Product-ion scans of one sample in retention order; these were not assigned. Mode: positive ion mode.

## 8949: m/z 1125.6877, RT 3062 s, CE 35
995.613 7
996.691 4
1038.710 5
1066.026 14
1066.733 100
1067.659 65
1106.694 26
1107.708 17

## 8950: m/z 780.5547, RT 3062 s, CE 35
283.297 25
285.042 11
345.249 21
357.085 11
373.236 11
403.314 7
404.214 6
431.336 37
446.336 9
447.259 8
448.162 11
497.218 5
500.333 35
502.406 100
509.410 39
518.178 37
520.370 31
548.067 44
572.517 26
580.910 5
592.318 18
597.401 13
625.174 57
660.779 15
663.417 13
667.323 57
668.522 38
682.388 21
699.108 31
705.870 14
722.578 34
743.533 23
744.231 32
753.452 31
759.636 11
762.604 43

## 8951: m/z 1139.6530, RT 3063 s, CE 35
1010.650 4
1081.637 100
1121.640 40

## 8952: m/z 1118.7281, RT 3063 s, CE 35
496.698 9
604.632 17
606.391 19
651.606 22
722.537 20
768.595 8
781.127 15
786.158 7
791.573 6
798.559 16
831.597 12
835.537 11
863.513 13
866.304 17
876.989 30
877.692 14
909.475 20
914.915 12
946.488 17
955.321 9
958.647 5
962.740 6
985.774 9
1000.516 16
1003.633 5
1005.879 24
1008.808 57
1016.351 6
1033.202 5
1057.558 26
1060.041 11
1073.375 18
1076.066 9
1089.659 36
1090.959 38
1091.753 100

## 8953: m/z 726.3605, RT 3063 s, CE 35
255.716 24
260.887 6
263.084 6
279.213 16
311.889 35
447.497 34
448.291 4
459.203 17
468.082 5
497.304 12
542.798 17
557.984 12
596.452 22
612.294 8
613.424 100
614.528 56
622.315 22
632.601 24
637.303 19
642.527 37
661.611 8
707.643 75
708.641 48

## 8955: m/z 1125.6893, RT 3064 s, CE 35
995.664 6
996.665 5
1066.614 100
1067.687 75
1096.627 4
1106.686 22
1107.701 18

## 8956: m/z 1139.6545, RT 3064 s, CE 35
1010.536 4
1081.047 10
1081.688 100
1121.669 42

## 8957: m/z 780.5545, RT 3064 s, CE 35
264.160 19
285.035 20
298.991 20
331.082 11
344.969 12
357.172 13
371.806 21
378.104 20
449.497 17
467.354 20
492.290 42
500.397 22
502.004 70
502.703 43
518.288 71
520.369 50
523.100 16
568.464 37
571.799 28
572.497 23
597.494 53
623.398 21
625.447 11
649.498 24
651.214 10
664.279 13
667.719 54
668.461 54
669.109 28
697.573 52
721.862 100
722.628 23
744.936 14
761.484 68
762.291 24
763.599 38

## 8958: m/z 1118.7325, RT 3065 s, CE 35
586.609 13
602.375 12
606.710 37
640.763 13
652.371 12
653.835 10
690.497 16
719.220 10
732.587 8
748.543 15
762.554 25
763.571 13
764.507 24
766.956 20
781.670 17
806.512 11
877.517 28
895.682 17
905.881 21
910.791 29
912.052 38
914.781 30
948.519 14
962.529 21
971.533 26
985.691 25
991.869 40
1007.355 30
1008.468 49
1009.069 53
1021.952 11
1071.608 11
1075.794 30
1089.845 86
1091.224 100
1092.017 8

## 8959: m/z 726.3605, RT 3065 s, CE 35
251.798 7
278.940 16
313.249 6
317.215 5
334.199 14
380.402 12
395.066 18
404.860 12
419.419 12
427.068 14
448.357 10
462.771 20
469.288 5
486.005 12
488.317 11
497.552 12
526.495 5
538.497 5
545.412 16
584.362 7
593.377 6
595.867 13
612.231 6
613.490 31
614.399 70
615.071 35
623.590 24
636.520 7
639.546 12
681.353 15
686.262 11
693.622 19
697.003 5
707.538 100
708.270 7

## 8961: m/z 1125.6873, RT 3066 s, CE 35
995.660 6
1066.602 100
1067.667 63
1106.631 22
1107.681 17

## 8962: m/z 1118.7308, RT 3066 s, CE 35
477.039 7
491.827 15
586.591 6
602.619 11
635.300 8
669.925 9
689.629 10
735.332 18
736.551 6
761.466 5
782.752 25
792.950 5
816.858 16
833.868 4
838.725 6
859.743 7
876.480 20
877.744 16
892.888 5
911.047 36
916.696 16
948.785 7
970.197 41
980.925 27
990.950 10
998.728 16
1003.776 6
1006.390 21
1007.304 21
1008.410 45
1020.348 5
1027.201 8
1034.855 5
1060.769 43
1062.028 6
1091.780 100

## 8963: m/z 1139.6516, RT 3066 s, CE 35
1010.559 5
1081.615 100
1121.645 36

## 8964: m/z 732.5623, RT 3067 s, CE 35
520.305 6
552.562 7
569.736 4
570.493 100
576.117 6
598.442 11
620.400 79
714.512 7
715.319 6

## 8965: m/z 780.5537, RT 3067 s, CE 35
251.085 9
267.260 24
283.287 32
285.237 9
297.026 10
310.122 6
327.116 7
341.956 53
360.344 14
373.878 37
430.792 44
431.869 22
440.202 26
489.148 24
500.313 28
502.527 25
518.376 33
520.356 17
561.649 6
572.330 21
582.597 21
597.885 28
622.854 15
637.283 25
667.687 12
668.631 14
669.583 18
697.457 100
721.764 8
727.039 45
737.861 12
744.647 15
749.300 9
752.586 23
762.681 22
763.314 17

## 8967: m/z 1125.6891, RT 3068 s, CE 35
995.715 7
1038.727 5
1066.153 34
1066.757 100
1067.697 70
1106.685 31
1107.770 18

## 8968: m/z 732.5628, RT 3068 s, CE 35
520.159 10
547.201 7
548.137 5
552.614 7
570.446 100
619.904 20
620.535 64
676.393 6
689.937 5
714.932 6

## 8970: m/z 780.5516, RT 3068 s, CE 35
266.095 22
281.192 23
284.989 31
340.260 41
373.791 21
413.245 21
450.454 54
482.360 29
500.880 28
502.264 64
503.118 20
505.096 28
507.200 23
518.406 83
520.539 25
548.562 84
553.282 69
569.836 24
582.125 28
595.854 21
601.305 33
640.643 37
666.754 55
667.717 100
668.483 75
682.573 19
697.601 30
698.938 24
707.892 38
721.346 76
722.134 19
723.379 28
744.990 37
749.041 19
761.312 37
762.954 82

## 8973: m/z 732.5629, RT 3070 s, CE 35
552.645 14
569.865 12
570.522 100
620.403 62
714.543 8

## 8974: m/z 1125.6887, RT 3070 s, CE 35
995.623 8
996.602 5
1065.958 14
1066.673 100
1067.650 68
1096.631 5
1106.666 24
1107.824 19

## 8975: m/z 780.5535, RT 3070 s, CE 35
341.884 27
343.414 21
358.317 25
374.121 17
393.099 20
397.491 21
450.404 57
468.260 31
483.276 17
500.552 36
502.568 54
504.946 61
518.108 35
520.258 68
525.064 25
552.300 23
553.694 29
556.488 16
570.138 16
572.372 49
595.612 17
597.556 29
626.146 39
652.370 16
667.597 49
668.663 64
697.230 30
704.534 53
722.373 29
731.257 20
743.053 27
744.370 100
760.117 44
762.121 77
763.190 40
764.570 25

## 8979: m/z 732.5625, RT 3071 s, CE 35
552.545 14
570.395 100
620.488 37
715.198 7

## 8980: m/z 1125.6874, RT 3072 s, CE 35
995.643 7
996.647 4
1066.050 15
1066.748 100
1067.682 59
1106.666 25
1107.670 16

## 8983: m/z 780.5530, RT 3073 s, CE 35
269.092 17
323.285 17
374.944 15
401.215 11
425.504 95
431.196 27
432.675 47
446.706 10
471.043 25
500.173 23
502.299 52
504.155 20
506.030 33
506.793 46
518.425 47
520.449 42
553.178 18
572.565 20
582.603 21
597.453 30
617.794 30
618.992 15
624.895 15
638.933 23
643.716 27
647.506 23
667.768 69
668.582 33
687.541 11
697.281 100
721.469 31
722.509 40
743.565 17
744.520 23
747.904 10
764.774 17

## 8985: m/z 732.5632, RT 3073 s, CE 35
552.546 11
570.434 100
620.549 33
714.568 13

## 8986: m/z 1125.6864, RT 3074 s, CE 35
995.651 7
996.709 5
1066.616 100
1067.684 69
1096.695 4
1106.672 20
1107.684 19

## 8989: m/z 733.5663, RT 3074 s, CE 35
570.740 16
571.590 30
589.998 5
599.325 14
621.391 100
716.413 5

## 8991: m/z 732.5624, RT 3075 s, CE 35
552.566 11
570.484 100
619.845 7
620.468 18
714.615 6

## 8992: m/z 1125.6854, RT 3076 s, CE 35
995.731 7
996.610 5
1066.601 100
1067.688 79
1106.638 23
1107.680 22

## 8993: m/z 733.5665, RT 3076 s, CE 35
553.549 6
570.507 14
571.427 39
621.392 100
715.503 12

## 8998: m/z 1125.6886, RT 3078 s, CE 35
995.685 7
996.729 4
1066.657 100
1067.664 64
1106.670 20
1107.817 19

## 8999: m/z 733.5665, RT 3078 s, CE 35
448.183 5
453.281 5
553.367 5
570.583 15
571.435 53
599.483 11
603.594 5
621.393 100
645.429 6
715.473 8

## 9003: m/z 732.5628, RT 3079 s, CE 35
552.570 11
569.887 6
570.502 100
620.474 15

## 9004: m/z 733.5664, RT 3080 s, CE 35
553.586 6
570.389 18
571.529 63
599.501 9
621.493 100
715.588 6

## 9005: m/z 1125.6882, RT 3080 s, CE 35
995.713 6
996.726 5
1065.953 11
1066.845 100
1067.727 69
1097.776 4
1106.686 21
1107.743 22

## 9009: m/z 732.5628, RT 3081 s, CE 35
552.453 10
570.385 100
620.443 8

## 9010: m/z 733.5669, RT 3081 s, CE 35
453.141 7
570.542 11
571.480 86
599.486 11
620.585 8
621.461 100
658.991 7
715.551 14

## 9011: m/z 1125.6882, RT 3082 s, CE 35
995.721 7
996.736 5
1038.922 4
1066.622 100
1067.661 77
1106.699 22
1107.783 21

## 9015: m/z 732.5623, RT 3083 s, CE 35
552.521 8
570.398 100
620.561 16

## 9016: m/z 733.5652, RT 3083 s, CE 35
453.246 6
471.137 4
521.391 4
553.450 7
571.347 100
599.359 10
621.550 90
715.446 8
716.409 4

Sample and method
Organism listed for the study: Brassica oleracea var. capitata
Acquired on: LTQ-FT (Thermo Fisher Scientific)
Sample: tissue: leaf; organism: Brassica oleracea var. capitata; cultivar: Satsukiou
Title: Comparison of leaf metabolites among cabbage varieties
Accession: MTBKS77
